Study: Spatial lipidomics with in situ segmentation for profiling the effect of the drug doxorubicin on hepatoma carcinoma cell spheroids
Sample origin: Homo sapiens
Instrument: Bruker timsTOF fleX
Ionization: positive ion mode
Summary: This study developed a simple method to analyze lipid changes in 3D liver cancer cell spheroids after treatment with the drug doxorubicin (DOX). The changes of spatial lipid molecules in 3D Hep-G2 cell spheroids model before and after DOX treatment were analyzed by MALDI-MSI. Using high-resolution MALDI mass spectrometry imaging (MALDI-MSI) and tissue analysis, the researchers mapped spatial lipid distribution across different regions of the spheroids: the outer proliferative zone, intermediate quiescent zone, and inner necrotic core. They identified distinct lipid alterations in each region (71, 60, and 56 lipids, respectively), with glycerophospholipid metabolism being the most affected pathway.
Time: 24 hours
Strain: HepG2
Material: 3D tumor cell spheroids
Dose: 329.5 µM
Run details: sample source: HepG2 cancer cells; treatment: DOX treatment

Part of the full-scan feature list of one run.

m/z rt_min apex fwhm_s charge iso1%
344.965 2.47 3.9e3 1 - -
239.102 2.49 5.1e3 1 1 11
261.084 2.49 4.9e3 1 - -
395.111 2.49 8.9e3 1 1 15
527.151 2.49 6.3e3 1 1 22
357.973 2.51 4.4e3 0 1 29
344.965 2.51 4.1e3 0 1 24
361.967 2.51 9.8e3 0 1 39
732.544 2.51 7.6e3 1 - -
758.560 2.51 5.0e3 1 - -
433.233 2.51 3.8e3 1 1 43
261.084 2.52 4.3e3 2 - -
395.111 2.54 7.5e3 2 1 15
381.074 2.54 4.3e3 1 1 14
365.125 2.54 5.3e3 1 - -
527.151 2.54 4.8e3 2 1 20
732.544 2.54 6.5e3 1 1 46
786.590 2.54 4.7e3 1 1 44
361.967 2.56 7.2e3 2 1 36
184.070 2.56 1.9e4 0 1 6
760.575 2.56 7.9e3 0 1 46
732.544 2.56 6.5e3 1 - -
786.591 2.56 5.2e3 0 1 44
758.560 2.56 4.4e3 1 1 45
395.111 2.57 8.1e3 2 1 16
261.084 2.57 5.5e3 1 1 11
527.151 2.57 4.5e3 2 1 22
283.066 2.57 3.8e3 1 - -
760.575 2.60 1.4e4 1 1 48
433.233 2.60 5.7e3 1 1 37
361.967 2.60 1.3e4 0 1 35
732.544 2.60 1.1e4 1 1 50
786.590 2.60 8.7e3 1 1 46
758.560 2.60 7.2e3 1 1 45
344.964 2.60 5.9e3 0 1 15
245.041 2.60 4.8e3 0 - -
247.085 2.61 4.6e3 0 1 17
357.973 2.61 4.3e3 0 1 24
239.102 2.62 4.1e3 1 - -
395.111 2.62 9.0e3 1 1 12
261.084 2.62 5.0e3 1 1 12
527.152 2.62 4.9e3 1 - -
283.066 2.62 4.2e3 1 1 14
365.125 2.65 4.2e3 1 - -
382.820 2.66 1.7e4 0 - -
457.013 2.66 5.0e3 0 1 16
760.575 2.66 1.4e4 0 1 41
732.544 2.66 1.1e4 0 1 45
361.967 2.66 1.0e4 1 - -
786.590 2.66 8.8e3 0 1 43
758.560 2.66 7.1e3 0 1 41
433.233 2.66 7.1e3 0 1 31
362.973 2.66 4.3e3 0 1 19
247.084 2.66 4.8e3 0 1 19
395.111 2.68 8.1e3 1 1 18
261.084 2.68 5.7e3 1 1 12
527.151 2.69 4.9e3 1 1 19
283.066 2.69 3.9e3 0 1 13
184.070 2.70 8.7e3 1 - -
758.559 2.72 4.9e3 1 - -
760.575 2.72 7.4e3 1 1 43
732.544 2.72 7.3e3 1 1 45
361.967 2.72 6.1e3 1 1 40
786.590 2.72 4.9e3 1 1 44
184.070 2.72 9.9e3 1 - -
381.813 2.72 1.7e4 0 - -
495.707 2.72 1.2e4 0 - -
457.014 2.72 1.0e4 0 - -
246.806 2.72 5.8e3 0 - -
360.701 2.72 4.5e3 0 - -
364.810 2.72 4.2e3 0 1 10
494.715 2.72 4.0e3 0 - -
395.111 2.73 5.7e3 1 - -
527.151 2.73 4.5e3 0 - -
203.049 2.73 3.7e3 1 - -
732.544 2.73 7.6e3 0 1 48
184.070 2.73 2.0e4 1 1 5
760.574 2.73 1.0e4 0 1 43
361.967 2.73 8.8e3 1 1 40
786.590 2.73 5.9e3 0 1 41
758.560 2.73 5.2e3 0 1 36
433.233 2.73 4.0e3 1 1 38
239.102 2.75 4.8e3 1 1 11
782.557 2.75 4.2e3 0 - -
261.084 2.75 4.8e3 1 1 10
395.111 2.75 7.1e3 1 1 13
527.152 2.75 4.8e3 1 1 22
273.035 2.76 9.0e3 1 - -
184.070 2.79 1.1e4 1 1 5
760.575 2.79 7.7e3 1 1 44
732.544 2.79 6.6e3 1 1 48
786.590 2.79 4.5e3 1 1 56
758.559 2.79 4.5e3 1 1 53
361.967 2.79 8.7e3 1 1 31
247.084 2.79 4.8e3 0 1 13
433.233 2.79 4.3e3 0 1 35
381.813 2.79 1.9e4 0 - -
495.708 2.79 1.2e4 0 - -
364.810 2.79 5.1e3 0 - -
250.916 2.79 4.0e3 1 - -
